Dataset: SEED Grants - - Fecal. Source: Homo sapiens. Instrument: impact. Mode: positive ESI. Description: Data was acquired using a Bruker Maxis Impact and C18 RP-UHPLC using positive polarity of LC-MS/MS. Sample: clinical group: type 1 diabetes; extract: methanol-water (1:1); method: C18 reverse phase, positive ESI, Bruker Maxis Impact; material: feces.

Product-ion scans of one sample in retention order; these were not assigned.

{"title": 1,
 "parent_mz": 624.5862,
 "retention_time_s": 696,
 "msms": [
  {"x": 226.9547, "intensity": 3},
  {"x": 319.3123, "intensity": 8},
  {"x": 320.3157, "intensity": 2},
  {"x": 455.9920, "intensity": 2},
  {"x": 475.9962, "intensity": 3},
  {"x": 477.9917, "intensity": 4},
  {"x": 540.0093, "intensity": 10},
  {"x": 541.0105, "intensity": 2},
  {"x": 558.0197, "intensity": 3},
  {"x": 622.0314, "intensity": 100},
  {"x": 622.5691, "intensity": 3},
  {"x": 622.7607, "intensity": 4},
  {"x": 623.0358, "intensity": 17},
  {"x": 624.5853, "intensity": 30}
]}

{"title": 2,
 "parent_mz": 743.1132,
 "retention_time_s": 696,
 "msms": [
  {"x": 129.9867, "intensity": 7},
  {"x": 158.9641, "intensity": 9},
  {"x": 226.9523, "intensity": 22},
  {"x": 265.9641, "intensity": 32},
  {"x": 362.9288, "intensity": 6},
  {"x": 633.4885, "intensity": 5},
  {"x": 686.8065, "intensity": 90},
  {"x": 687.1435, "intensity": 100},
  {"x": 687.4096, "intensity": 5},
  {"x": 687.4785, "intensity": 74},
  {"x": 687.8090, "intensity": 33},
  {"x": 688.1429, "intensity": 10},
  {"x": 688.4836, "intensity": 7},
  {"x": 740.4863, "intensity": 4}
]}

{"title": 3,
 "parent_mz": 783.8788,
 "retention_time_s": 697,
 "msms": [
  {"x": 158.9642, "intensity": 1},
  {"x": 226.9522, "intensity": 4},
  {"x": 265.9653, "intensity": 3},
  {"x": 447.2993, "intensity": 1},
  {"x": 467.3130, "intensity": 1},
  {"x": 686.8051, "intensity": 4},
  {"x": 687.1384, "intensity": 4},
  {"x": 687.4667, "intensity": 1},
  {"x": 687.8120, "intensity": 1},
  {"x": 765.2641, "intensity": 2},
  {"x": 780.2753, "intensity": 1},
  {"x": 780.5339, "intensity": 2},
  {"x": 781.5396, "intensity": 1},
  {"x": 783.8781, "intensity": 100}
]}

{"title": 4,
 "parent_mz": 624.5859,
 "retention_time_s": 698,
 "msms": [
  {"x": 226.9536, "intensity": 2},
  {"x": 306.2815, "intensity": 3},
  {"x": 319.3137, "intensity": 11},
  {"x": 320.3175, "intensity": 3},
  {"x": 415.9746, "intensity": 2},
  {"x": 455.9894, "intensity": 2},
  {"x": 475.9940, "intensity": 3},
  {"x": 477.9931, "intensity": 5},
  {"x": 540.0054, "intensity": 11},
  {"x": 558.0160, "intensity": 5},
  {"x": 622.0314, "intensity": 100},
  {"x": 622.7586, "intensity": 6},
  {"x": 623.0344, "intensity": 18},
  {"x": 624.5866, "intensity": 40}
]}

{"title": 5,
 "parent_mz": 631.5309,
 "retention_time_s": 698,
 "msms": [
  {"x": 90.9780, "intensity": 3},
  {"x": 158.9648, "intensity": 10},
  {"x": 226.9528, "intensity": 25},
  {"x": 321.2422, "intensity": 56},
  {"x": 322.2462, "intensity": 13},
  {"x": 323.2552, "intensity": 4},
  {"x": 327.2309, "intensity": 4},
  {"x": 351.2288, "intensity": 9},
  {"x": 352.2336, "intensity": 2},
  {"x": 362.9293, "intensity": 2},
  {"x": 628.7687, "intensity": 2},
  {"x": 629.1013, "intensity": 3},
  {"x": 629.4396, "intensity": 2},
  {"x": 631.5308, "intensity": 100}
]}

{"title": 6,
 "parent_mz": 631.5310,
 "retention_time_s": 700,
 "msms": [
  {"x": 90.9768, "intensity": 3},
  {"x": 158.9646, "intensity": 9},
  {"x": 226.9537, "intensity": 28},
  {"x": 321.2424, "intensity": 53},
  {"x": 322.2473, "intensity": 12},
  {"x": 323.2581, "intensity": 22},
  {"x": 324.2650, "intensity": 2},
  {"x": 327.2294, "intensity": 2},
  {"x": 351.2291, "intensity": 5},
  {"x": 628.7689, "intensity": 2},
  {"x": 629.0994, "intensity": 4},
  {"x": 629.4250, "intensity": 2},
  {"x": 629.5008, "intensity": 2},
  {"x": 631.5302, "intensity": 100}
]}

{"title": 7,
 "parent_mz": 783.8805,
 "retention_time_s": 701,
 "msms": [
  {"x": 158.9650, "intensity": 2},
  {"x": 226.9523, "intensity": 5},
  {"x": 243.9399, "intensity": 1},
  {"x": 265.9627, "intensity": 3},
  {"x": 304.9758, "intensity": 1},
  {"x": 438.2914, "intensity": 1},
  {"x": 496.3380, "intensity": 1},
  {"x": 686.8047, "intensity": 1},
  {"x": 687.1400, "intensity": 3},
  {"x": 687.4861, "intensity": 1},
  {"x": 765.2785, "intensity": 1},
  {"x": 765.7746, "intensity": 1},
  {"x": 780.5356, "intensity": 1},
  {"x": 783.8798, "intensity": 100}
]}

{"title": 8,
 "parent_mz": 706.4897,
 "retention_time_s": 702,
 "msms": [
  {"x": 158.9653, "intensity": 3},
  {"x": 226.9525, "intensity": 12},
  {"x": 362.9253, "intensity": 1},
  {"x": 686.6923, "intensity": 2},
  {"x": 686.8069, "intensity": 99},
  {"x": 687.1417, "intensity": 100},
  {"x": 687.4757, "intensity": 60},
  {"x": 687.5728, "intensity": 1},
  {"x": 687.8105, "intensity": 25},
  {"x": 688.1448, "intensity": 9},
  {"x": 688.4778, "intensity": 3},
  {"x": 703.5266, "intensity": 1},
  {"x": 706.4893, "intensity": 57}
]}

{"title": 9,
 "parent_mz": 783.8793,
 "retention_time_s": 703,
 "msms": [
  {"x": 158.9624, "intensity": 1},
  {"x": 226.9544, "intensity": 3},
  {"x": 265.9644, "intensity": 3},
  {"x": 686.8050, "intensity": 3},
  {"x": 687.1405, "intensity": 3},
  {"x": 687.4767, "intensity": 2},
  {"x": 687.8085, "intensity": 1},
  {"x": 765.2657, "intensity": 2},
  {"x": 765.7799, "intensity": 1},
  {"x": 780.0328, "intensity": 1},
  {"x": 780.2888, "intensity": 1},
  {"x": 780.5400, "intensity": 1},
  {"x": 781.6363, "intensity": 1},
  {"x": 783.8807, "intensity": 100}
]}

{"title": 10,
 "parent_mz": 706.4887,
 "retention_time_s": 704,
 "msms": [
  {"x": 90.9757, "intensity": 1},
  {"x": 158.9664, "intensity": 3},
  {"x": 226.9527, "intensity": 11},
  {"x": 362.9304, "intensity": 1},
  {"x": 389.2555, "intensity": 1},
  {"x": 686.6969, "intensity": 1},
  {"x": 686.8070, "intensity": 59},
  {"x": 687.1409, "intensity": 62},
  {"x": 687.4758, "intensity": 34},
  {"x": 687.5620, "intensity": 1},
  {"x": 687.8097, "intensity": 14},
  {"x": 688.1439, "intensity": 5},
  {"x": 688.4803, "intensity": 1},
  {"x": 706.4892, "intensity": 100}
]}

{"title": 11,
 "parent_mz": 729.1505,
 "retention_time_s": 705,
 "msms": [
  {"x": 226.9520, "intensity": 6},
  {"x": 686.8083, "intensity": 33},
  {"x": 687.1422, "intensity": 29},
  {"x": 687.4757, "intensity": 18},
  {"x": 687.8096, "intensity": 9},
  {"x": 706.1547, "intensity": 89},
  {"x": 706.4876, "intensity": 100},
  {"x": 706.8241, "intensity": 63},
  {"x": 707.1542, "intensity": 31},
  {"x": 707.4974, "intensity": 14},
  {"x": 707.8270, "intensity": 5},
  {"x": 725.5945, "intensity": 31},
  {"x": 726.5967, "intensity": 18},
  {"x": 727.5944, "intensity": 6}
]}

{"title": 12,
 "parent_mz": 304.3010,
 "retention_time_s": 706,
 "msms": [
  {"x": 80.0493, "intensity": 10},
  {"x": 304.3014, "intensity": 100}
]}

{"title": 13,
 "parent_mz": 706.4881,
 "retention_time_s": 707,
 "msms": [
  {"x": 158.9638, "intensity": 1},
  {"x": 226.9521, "intensity": 5},
  {"x": 409.2702, "intensity": 1},
  {"x": 496.3342, "intensity": 1},
  {"x": 686.8063, "intensity": 14},
  {"x": 687.1403, "intensity": 16},
  {"x": 687.4749, "intensity": 8},
  {"x": 687.8081, "intensity": 4},
  {"x": 688.1420, "intensity": 1},
  {"x": 706.4877, "intensity": 100}
]}

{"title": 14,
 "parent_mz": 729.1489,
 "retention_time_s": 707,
 "msms": [
  {"x": 226.9522, "intensity": 2},
  {"x": 686.8033, "intensity": 8},
  {"x": 687.1423, "intensity": 8},
  {"x": 687.4758, "intensity": 7},
  {"x": 687.8068, "intensity": 3},
  {"x": 706.1529, "intensity": 95},
  {"x": 706.4888, "intensity": 100},
  {"x": 706.8214, "intensity": 65},
  {"x": 707.1555, "intensity": 32},
  {"x": 707.4896, "intensity": 13},
  {"x": 707.8224, "intensity": 4},
  {"x": 725.5921, "intensity": 15},
  {"x": 726.5974, "intensity": 14},
  {"x": 727.6000, "intensity": 4}
]}

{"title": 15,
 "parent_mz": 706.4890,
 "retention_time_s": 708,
 "msms": [
  {"x": 158.9650, "intensity": 1},
  {"x": 226.9527, "intensity": 3},
  {"x": 686.8087, "intensity": 7},
  {"x": 687.1393, "intensity": 5},
  {"x": 687.4740, "intensity": 3},
  {"x": 687.8102, "intensity": 2},
  {"x": 688.1444, "intensity": 1},
  {"x": 706.4880, "intensity": 100}
]}

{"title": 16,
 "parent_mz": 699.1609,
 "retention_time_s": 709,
 "msms": [
  {"x": 158.9652, "intensity": 31},
  {"x": 226.9520, "intensity": 100},
  {"x": 362.9294, "intensity": 13},
  {"x": 380.2458, "intensity": 11},
  {"x": 389.2506, "intensity": 11},
  {"x": 409.2676, "intensity": 18},
  {"x": 438.2901, "intensity": 19},
  {"x": 447.2974, "intensity": 11},
  {"x": 467.3123, "intensity": 14},
  {"x": 496.3360, "intensity": 13},
  {"x": 496.8343, "intensity": 11},
  {"x": 696.1395, "intensity": 29},
  {"x": 696.4742, "intensity": 37},
  {"x": 696.8090, "intensity": 23}
]}

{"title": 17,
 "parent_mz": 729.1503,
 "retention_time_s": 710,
 "msms": [
  {"x": 226.9519, "intensity": 2},
  {"x": 686.8026, "intensity": 2},
  {"x": 687.1387, "intensity": 3},
  {"x": 706.1535, "intensity": 95},
  {"x": 706.4886, "intensity": 100},
  {"x": 706.8229, "intensity": 71},
  {"x": 707.1572, "intensity": 34},
  {"x": 707.4906, "intensity": 13},
  {"x": 707.8257, "intensity": 5},
  {"x": 725.5136, "intensity": 2},
  {"x": 725.5916, "intensity": 10},
  {"x": 726.5970, "intensity": 9},
  {"x": 727.4330, "intensity": 1},
  {"x": 727.5980, "intensity": 2}
]}

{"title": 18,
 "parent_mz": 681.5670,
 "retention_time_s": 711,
 "msms": [
  {"x": 186.1221, "intensity": 2},
  {"x": 226.9492, "intensity": 4},
  {"x": 365.1396, "intensity": 3},
  {"x": 389.2588, "intensity": 4},
  {"x": 409.2725, "intensity": 2},
  {"x": 438.7946, "intensity": 2},
  {"x": 447.2946, "intensity": 5},
  {"x": 467.3064, "intensity": 2},
  {"x": 496.3257, "intensity": 2},
  {"x": 525.3638, "intensity": 2},
  {"x": 678.4718, "intensity": 3},
  {"x": 679.4511, "intensity": 4},
  {"x": 679.5350, "intensity": 2},
  {"x": 681.5677, "intensity": 100}
]}

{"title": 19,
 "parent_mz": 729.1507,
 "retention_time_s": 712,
 "msms": [
  {"x": 226.9520, "intensity": 1},
  {"x": 687.1394, "intensity": 1},
  {"x": 706.0198, "intensity": 1},
  {"x": 706.1537, "intensity": 91},
  {"x": 706.3126, "intensity": 1},
  {"x": 706.4879, "intensity": 100},
  {"x": 706.6153, "intensity": 1},
  {"x": 706.8220, "intensity": 69},
  {"x": 707.1577, "intensity": 31},
  {"x": 707.4916, "intensity": 13},
  {"x": 707.8242, "intensity": 4},
  {"x": 725.5928, "intensity": 7},
  {"x": 726.5973, "intensity": 6},
  {"x": 727.5958, "intensity": 2}
]}

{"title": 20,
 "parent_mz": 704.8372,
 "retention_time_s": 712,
 "msms": [
  {"x": 158.9646, "intensity": 23},
  {"x": 226.9525, "intensity": 100},
  {"x": 362.9292, "intensity": 18},
  {"x": 380.2478, "intensity": 8},
  {"x": 409.2686, "intensity": 9},
  {"x": 438.2903, "intensity": 10},
  {"x": 467.3133, "intensity": 13},
  {"x": 496.3341, "intensity": 11},
  {"x": 496.8344, "intensity": 9},
  {"x": 525.3558, "intensity": 8},
  {"x": 621.4211, "intensity": 8},
  {"x": 679.4639, "intensity": 8},
  {"x": 686.8044, "intensity": 16},
  {"x": 687.1387, "intensity": 18}
]}

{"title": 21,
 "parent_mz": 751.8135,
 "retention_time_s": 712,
 "msms": [
  {"x": 226.9523, "intensity": 5},
  {"x": 706.1532, "intensity": 95},
  {"x": 706.4882, "intensity": 100},
  {"x": 706.8206, "intensity": 60},
  {"x": 707.1535, "intensity": 27},
  {"x": 707.4918, "intensity": 14},
  {"x": 707.8228, "intensity": 4},
  {"x": 732.2516, "intensity": 5},
  {"x": 732.4883, "intensity": 4},
  {"x": 732.7558, "intensity": 4},
  {"x": 749.5053, "intensity": 20},
  {"x": 749.8440, "intensity": 21},
  {"x": 749.9526, "intensity": 5},
  {"x": 750.1744, "intensity": 16}
]}

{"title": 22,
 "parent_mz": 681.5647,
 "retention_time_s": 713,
 "msms": [
  {"x": 90.9787, "intensity": 2},
  {"x": 226.9524, "intensity": 3},
  {"x": 337.1052, "intensity": 3},
  {"x": 365.1387, "intensity": 4},
  {"x": 438.2898, "intensity": 2},
  {"x": 603.4117, "intensity": 2},
  {"x": 610.4947, "intensity": 3},
  {"x": 677.9765, "intensity": 2},
  {"x": 678.4658, "intensity": 3},
  {"x": 679.4659, "intensity": 2},
  {"x": 679.5244, "intensity": 2},
  {"x": 681.5651, "intensity": 100}
]}

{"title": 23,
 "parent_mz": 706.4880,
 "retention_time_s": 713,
 "msms": [
  {"x": 226.9515, "intensity": 1},
  {"x": 686.8057, "intensity": 1},
  {"x": 706.4882, "intensity": 100}
]}

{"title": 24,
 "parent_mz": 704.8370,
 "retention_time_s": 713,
 "msms": [
  {"x": 158.9643, "intensity": 16},
  {"x": 226.9528, "intensity": 100},
  {"x": 362.9276, "intensity": 14},
  {"x": 389.2541, "intensity": 10},
  {"x": 409.2711, "intensity": 10},
  {"x": 438.2895, "intensity": 13},
  {"x": 447.2925, "intensity": 11},
  {"x": 467.3135, "intensity": 12},
  {"x": 467.8136, "intensity": 9},
  {"x": 505.3388, "intensity": 9},
  {"x": 525.3541, "intensity": 10},
  {"x": 554.3760, "intensity": 9},
  {"x": 686.8017, "intensity": 14},
  {"x": 687.1381, "intensity": 12}
]}

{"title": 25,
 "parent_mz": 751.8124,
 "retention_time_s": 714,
 "msms": [
  {"x": 226.9519, "intensity": 3},
  {"x": 683.5057, "intensity": 3},
  {"x": 706.0700, "intensity": 3},
  {"x": 706.1542, "intensity": 91},
  {"x": 706.4896, "intensity": 100},
  {"x": 706.8224, "intensity": 63},
  {"x": 707.1581, "intensity": 30},
  {"x": 707.4871, "intensity": 8},
  {"x": 707.8329, "intensity": 5},
  {"x": 732.2539, "intensity": 3},
  {"x": 732.7497, "intensity": 5},
  {"x": 749.5115, "intensity": 19},
  {"x": 749.8414, "intensity": 18},
  {"x": 750.1765, "intensity": 15}
]}

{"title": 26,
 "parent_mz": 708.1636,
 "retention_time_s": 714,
 "msms": [
  {"x": 706.1530, "intensity": 84},
  {"x": 706.4875, "intensity": 100}
]}

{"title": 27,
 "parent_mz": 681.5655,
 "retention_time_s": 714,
 "msms": [
  {"x": 327.2273, "intensity": 8},
  {"x": 328.2313, "intensity": 7},
  {"x": 337.1158, "intensity": 4},
  {"x": 365.1503, "intensity": 2},
  {"x": 610.4847, "intensity": 11},
  {"x": 611.4941, "intensity": 3},
  {"x": 677.7145, "intensity": 3},
  {"x": 677.9656, "intensity": 2},
  {"x": 679.4628, "intensity": 5},
  {"x": 679.5540, "intensity": 3},
  {"x": 681.5654, "intensity": 100}
]}

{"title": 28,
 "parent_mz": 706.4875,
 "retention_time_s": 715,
 "msms": [
  {"x": 226.9524, "intensity": 1},
  {"x": 706.4881, "intensity": 100}
]}

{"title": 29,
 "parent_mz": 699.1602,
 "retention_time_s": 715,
 "msms": [
  {"x": 158.9648, "intensity": 43},
  {"x": 226.9523, "intensity": 100},
  {"x": 380.2483, "intensity": 39},
  {"x": 389.2519, "intensity": 41},
  {"x": 409.2691, "intensity": 70},
  {"x": 409.7674, "intensity": 39},
  {"x": 438.2903, "intensity": 71},
  {"x": 438.7940, "intensity": 41},
  {"x": 447.2968, "intensity": 57},
  {"x": 467.3124, "intensity": 78},
  {"x": 496.3310, "intensity": 53},
  {"x": 496.8318, "intensity": 31},
  {"x": 505.3347, "intensity": 28},
  {"x": 525.3496, "intensity": 36}
]}

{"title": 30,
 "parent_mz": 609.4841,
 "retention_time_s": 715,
 "msms": [
  {"x": 158.9628, "intensity": 2},
  {"x": 197.9789, "intensity": 2},
  {"x": 200.9531, "intensity": 2},
  {"x": 226.9510, "intensity": 2},
  {"x": 265.9660, "intensity": 2},
  {"x": 305.2924, "intensity": 2},
  {"x": 306.2823, "intensity": 2},
  {"x": 307.3100, "intensity": 3},
  {"x": 308.2953, "intensity": 1},
  {"x": 327.2281, "intensity": 100},
  {"x": 328.2333, "intensity": 22},
  {"x": 329.2366, "intensity": 4},
  {"x": 606.4293, "intensity": 2},
  {"x": 609.4857, "intensity": 49}
]}

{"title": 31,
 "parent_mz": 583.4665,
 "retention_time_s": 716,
 "msms": [
  {"x": 158.9651, "intensity": 3},
  {"x": 226.9535, "intensity": 8},
  {"x": 278.2864, "intensity": 3},
  {"x": 282.2803, "intensity": 3},
  {"x": 301.2132, "intensity": 62},
  {"x": 302.2169, "intensity": 13},
  {"x": 327.2281, "intensity": 100},
  {"x": 328.2332, "intensity": 20},
  {"x": 329.2349, "intensity": 3},
  {"x": 581.0043, "intensity": 2},
  {"x": 581.3563, "intensity": 2},
  {"x": 581.4878, "intensity": 2},
  {"x": 581.5227, "intensity": 4},
  {"x": 583.4667, "intensity": 67}
]}

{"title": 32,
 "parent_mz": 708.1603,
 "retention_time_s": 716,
 "msms": [
  {"x": 706.1526, "intensity": 83},
  {"x": 706.4870, "intensity": 100}
]}

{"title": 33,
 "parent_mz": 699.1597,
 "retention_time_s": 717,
 "msms": [
  {"x": 226.9532, "intensity": 60},
  {"x": 351.2250, "intensity": 41},
  {"x": 380.2482, "intensity": 72},
  {"x": 389.2496, "intensity": 43},
  {"x": 409.2686, "intensity": 79},
  {"x": 409.7743, "intensity": 42},
  {"x": 438.2892, "intensity": 100},
  {"x": 438.7931, "intensity": 51},
  {"x": 447.2954, "intensity": 56},
  {"x": 467.3101, "intensity": 78},
  {"x": 496.3324, "intensity": 67},
  {"x": 496.8318, "intensity": 39},
  {"x": 505.3386, "intensity": 38},
  {"x": 525.3549, "intensity": 42}
]}

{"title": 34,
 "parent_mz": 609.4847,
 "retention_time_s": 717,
 "msms": [
  {"x": 307.3112, "intensity": 1},
  {"x": 327.2285, "intensity": 100},
  {"x": 328.2317, "intensity": 22},
  {"x": 329.2356, "intensity": 2},
  {"x": 609.4849, "intensity": 46}
]}

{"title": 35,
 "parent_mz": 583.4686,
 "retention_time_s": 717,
 "msms": [
  {"x": 158.9657, "intensity": 1},
  {"x": 226.9528, "intensity": 3},
  {"x": 301.2128, "intensity": 58},
  {"x": 302.2133, "intensity": 14},
  {"x": 327.2290, "intensity": 100},
  {"x": 328.2310, "intensity": 24},
  {"x": 329.2360, "intensity": 3},
  {"x": 580.3615, "intensity": 1},
  {"x": 580.4401, "intensity": 1},
  {"x": 581.5132, "intensity": 4},
  {"x": 583.4677, "intensity": 67}
]}

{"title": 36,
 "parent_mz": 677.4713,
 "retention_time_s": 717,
 "msms": [
  {"x": 265.9631, "intensity": 3},
  {"x": 327.2291, "intensity": 91},
  {"x": 328.2317, "intensity": 18},
  {"x": 329.2347, "intensity": 2},
  {"x": 365.1385, "intensity": 3},
  {"x": 609.4847, "intensity": 100},
  {"x": 610.4875, "intensity": 51},
  {"x": 611.4899, "intensity": 8},
  {"x": 673.7171, "intensity": 3},
  {"x": 673.9604, "intensity": 6},
  {"x": 674.2178, "intensity": 4},
  {"x": 674.4689, "intensity": 3},
  {"x": 675.5533, "intensity": 2},
  {"x": 677.4796, "intensity": 3}
]}

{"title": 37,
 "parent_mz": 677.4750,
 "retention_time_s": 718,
 "msms": [
  {"x": 265.9643, "intensity": 4},
  {"x": 327.2285, "intensity": 79},
  {"x": 328.2324, "intensity": 17},
  {"x": 329.2368, "intensity": 2},
  {"x": 365.1389, "intensity": 3},
  {"x": 609.4855, "intensity": 100},
  {"x": 610.4865, "intensity": 37},
  {"x": 611.4963, "intensity": 7},
  {"x": 673.7198, "intensity": 2},
  {"x": 673.9695, "intensity": 4},
  {"x": 674.2064, "intensity": 4},
  {"x": 674.4655, "intensity": 2},
  {"x": 675.5451, "intensity": 3},
  {"x": 677.4773, "intensity": 4}
]}

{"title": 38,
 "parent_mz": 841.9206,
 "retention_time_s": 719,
 "msms": [
  {"x": 226.9515, "intensity": 9},
  {"x": 362.9276, "intensity": 3},
  {"x": 430.9125, "intensity": 4},
  {"x": 438.2874, "intensity": 2},
  {"x": 706.1531, "intensity": 4},
  {"x": 706.4874, "intensity": 6},
  {"x": 706.8151, "intensity": 3},
  {"x": 707.1685, "intensity": 2},
  {"x": 839.5436, "intensity": 2},
  {"x": 841.9208, "intensity": 100}
]}

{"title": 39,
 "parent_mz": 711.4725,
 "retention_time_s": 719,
 "msms": [
  {"x": 686.8084, "intensity": 3},
  {"x": 687.1491, "intensity": 3},
  {"x": 687.4731, "intensity": 4},
  {"x": 706.4800, "intensity": 3},
  {"x": 706.8135, "intensity": 4},
  {"x": 707.1596, "intensity": 8},
  {"x": 707.4907, "intensity": 30},
  {"x": 707.5865, "intensity": 5},
  {"x": 707.8245, "intensity": 100},
  {"x": 708.1581, "intensity": 35},
  {"x": 708.4944, "intensity": 15},
  {"x": 708.5839, "intensity": 17},
  {"x": 709.5339, "intensity": 4},
  {"x": 709.5903, "intensity": 5}
]}

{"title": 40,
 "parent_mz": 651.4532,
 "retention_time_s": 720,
 "msms": [
  {"x": 301.2134, "intensity": 42},
  {"x": 302.2115, "intensity": 7},
  {"x": 327.2268, "intensity": 56},
  {"x": 328.2285, "intensity": 12},
  {"x": 337.1076, "intensity": 8},
  {"x": 583.4707, "intensity": 100},
  {"x": 584.4709, "intensity": 40},
  {"x": 585.4746, "intensity": 7},
  {"x": 637.1924, "intensity": 7},
  {"x": 648.1066, "intensity": 8},
  {"x": 648.4417, "intensity": 17},
  {"x": 648.7836, "intensity": 8},
  {"x": 649.4453, "intensity": 8},
  {"x": 649.5380, "intensity": 12}
]}

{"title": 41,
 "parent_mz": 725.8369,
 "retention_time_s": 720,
 "msms": [
  {"x": 706.0380, "intensity": 1},
  {"x": 706.1533, "intensity": 91},
  {"x": 706.3265, "intensity": 1},
  {"x": 706.4876, "intensity": 100},
  {"x": 706.7082, "intensity": 1},
  {"x": 706.8218, "intensity": 54},
  {"x": 707.1563, "intensity": 24},
  {"x": 707.4892, "intensity": 7},
  {"x": 707.8204, "intensity": 2},
  {"x": 725.8345, "intensity": 9}
]}

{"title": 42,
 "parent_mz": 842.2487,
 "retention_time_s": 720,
 "msms": [
  {"x": 226.9532, "intensity": 15},
  {"x": 227.9603, "intensity": 2},
  {"x": 294.9370, "intensity": 2},
  {"x": 362.9289, "intensity": 6},
  {"x": 430.9195, "intensity": 2},
  {"x": 496.8190, "intensity": 2},
  {"x": 498.9052, "intensity": 2},
  {"x": 525.3542, "intensity": 3},
  {"x": 706.1534, "intensity": 5},
  {"x": 706.4890, "intensity": 8},
  {"x": 706.8201, "intensity": 4},
  {"x": 839.0708, "intensity": 2},
  {"x": 839.5713, "intensity": 3},
  {"x": 842.2559, "intensity": 100}
]}

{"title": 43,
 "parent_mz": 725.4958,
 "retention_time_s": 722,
 "msms": [
  {"x": 706.0197, "intensity": 1},
  {"x": 706.1520, "intensity": 93},
  {"x": 706.2921, "intensity": 2},
  {"x": 706.4861, "intensity": 100},
  {"x": 706.5952, "intensity": 1},
  {"x": 706.8219, "intensity": 60},
  {"x": 706.9780, "intensity": 1},
  {"x": 707.0792, "intensity": 1},
  {"x": 707.1555, "intensity": 26},
  {"x": 707.4906, "intensity": 8},
  {"x": 707.8246, "intensity": 2},
  {"x": 725.5007, "intensity": 15}
]}

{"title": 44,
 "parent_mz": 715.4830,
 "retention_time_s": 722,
 "msms": [
  {"x": 226.9527, "intensity": 17},
  {"x": 301.2123, "intensity": 8},
  {"x": 327.2295, "intensity": 24},
  {"x": 328.2318, "intensity": 9},
  {"x": 496.3177, "intensity": 7},
  {"x": 583.4802, "intensity": 16},
  {"x": 609.4813, "intensity": 32},
  {"x": 610.4849, "intensity": 15},
  {"x": 711.8027, "intensity": 11},
  {"x": 712.1400, "intensity": 12},
  {"x": 712.5051, "intensity": 7},
  {"x": 713.5203, "intensity": 8},
  {"x": 713.5737, "intensity": 7},
  {"x": 715.4855, "intensity": 100}
]}

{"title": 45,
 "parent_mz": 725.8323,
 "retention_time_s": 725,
 "msms": [
  {"x": 226.9515, "intensity": 1},
  {"x": 706.0137, "intensity": 1},
  {"x": 706.1520, "intensity": 97},
  {"x": 706.2347, "intensity": 2},
  {"x": 706.2858, "intensity": 2},
  {"x": 706.3375, "intensity": 2},
  {"x": 706.4869, "intensity": 100},
  {"x": 706.6884, "intensity": 1},
  {"x": 706.8217, "intensity": 55},
  {"x": 707.1549, "intensity": 27},
  {"x": 707.4890, "intensity": 8},
  {"x": 707.8177, "intensity": 2},
  {"x": 708.1597, "intensity": 1},
  {"x": 725.8350, "intensity": 47}
]}

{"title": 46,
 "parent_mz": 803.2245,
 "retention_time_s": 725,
 "msms": [
  {"x": 90.9768, "intensity": 4},
  {"x": 158.9655, "intensity": 10},
  {"x": 226.9528, "intensity": 37},
  {"x": 265.9626, "intensity": 4},
  {"x": 362.9221, "intensity": 5},
  {"x": 430.9163, "intensity": 5},
  {"x": 609.4881, "intensity": 12},
  {"x": 706.1537, "intensity": 5},
  {"x": 706.4880, "intensity": 5},
  {"x": 783.5450, "intensity": 7},
  {"x": 783.8752, "intensity": 5},
  {"x": 790.7872, "intensity": 5},
  {"x": 801.5355, "intensity": 7},
  {"x": 803.2226, "intensity": 100}
]}

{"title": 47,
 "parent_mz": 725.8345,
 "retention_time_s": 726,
 "msms": [
  {"x": 158.9650, "intensity": 1},
  {"x": 226.9539, "intensity": 1},
  {"x": 705.9642, "intensity": 2},
  {"x": 706.1525, "intensity": 91},
  {"x": 706.2789, "intensity": 1},
  {"x": 706.3174, "intensity": 1},
  {"x": 706.3940, "intensity": 2},
  {"x": 706.4873, "intensity": 100},
  {"x": 706.6704, "intensity": 1},
  {"x": 706.8207, "intensity": 56},
  {"x": 707.1564, "intensity": 27},
  {"x": 707.4921, "intensity": 9},
  {"x": 707.8207, "intensity": 2},
  {"x": 725.8354, "intensity": 76}
]}

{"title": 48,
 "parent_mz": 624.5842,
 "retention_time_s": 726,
 "msms": [
  {"x": 158.9642, "intensity": 1},
  {"x": 226.9513, "intensity": 2},
  {"x": 319.3119, "intensity": 5},
  {"x": 393.9706, "intensity": 1},
  {"x": 415.9753, "intensity": 1},
  {"x": 455.9889, "intensity": 2},
  {"x": 475.9948, "intensity": 2},
  {"x": 477.9913, "intensity": 4},
  {"x": 540.0043, "intensity": 10},
  {"x": 541.0043, "intensity": 1},
  {"x": 558.0168, "intensity": 4},
  {"x": 622.0292, "intensity": 100},
  {"x": 623.0328, "intensity": 18},
  {"x": 624.5836, "intensity": 22}
]}

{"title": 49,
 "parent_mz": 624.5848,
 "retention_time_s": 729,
 "msms": [
  {"x": 226.9509, "intensity": 3},
  {"x": 306.2808, "intensity": 2},
  {"x": 319.3117, "intensity": 6},
  {"x": 393.9710, "intensity": 2},
  {"x": 413.9744, "intensity": 1},
  {"x": 415.9745, "intensity": 2},
  {"x": 455.9880, "intensity": 2},
  {"x": 475.9931, "intensity": 3},
  {"x": 477.9904, "intensity": 3},
  {"x": 540.0065, "intensity": 10},
  {"x": 558.0176, "intensity": 5},
  {"x": 622.0298, "intensity": 100},
  {"x": 623.0323, "intensity": 16},
  {"x": 624.5827, "intensity": 33}
]}

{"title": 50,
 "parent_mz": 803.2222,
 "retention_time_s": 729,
 "msms": [
  {"x": 90.9773, "intensity": 5},
  {"x": 158.9640, "intensity": 21},
  {"x": 216.9249, "intensity": 3},
  {"x": 226.9516, "intensity": 79},
  {"x": 227.9558, "intensity": 4},
  {"x": 243.9429, "intensity": 8},
  {"x": 265.9619, "intensity": 5},
  {"x": 294.9418, "intensity": 7},
  {"x": 362.9279, "intensity": 24},
  {"x": 430.9135, "intensity": 11},
  {"x": 498.8963, "intensity": 5},
  {"x": 609.4909, "intensity": 3},
  {"x": 801.5465, "intensity": 3},
  {"x": 803.2242, "intensity": 100}
]}

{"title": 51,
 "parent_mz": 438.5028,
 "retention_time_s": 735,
 "msms": [
  {"x": 90.9769, "intensity": 13},
  {"x": 220.9368, "intensity": 15},
  {"x": 288.9252, "intensity": 6},
  {"x": 438.5052, "intensity": 100}
]}
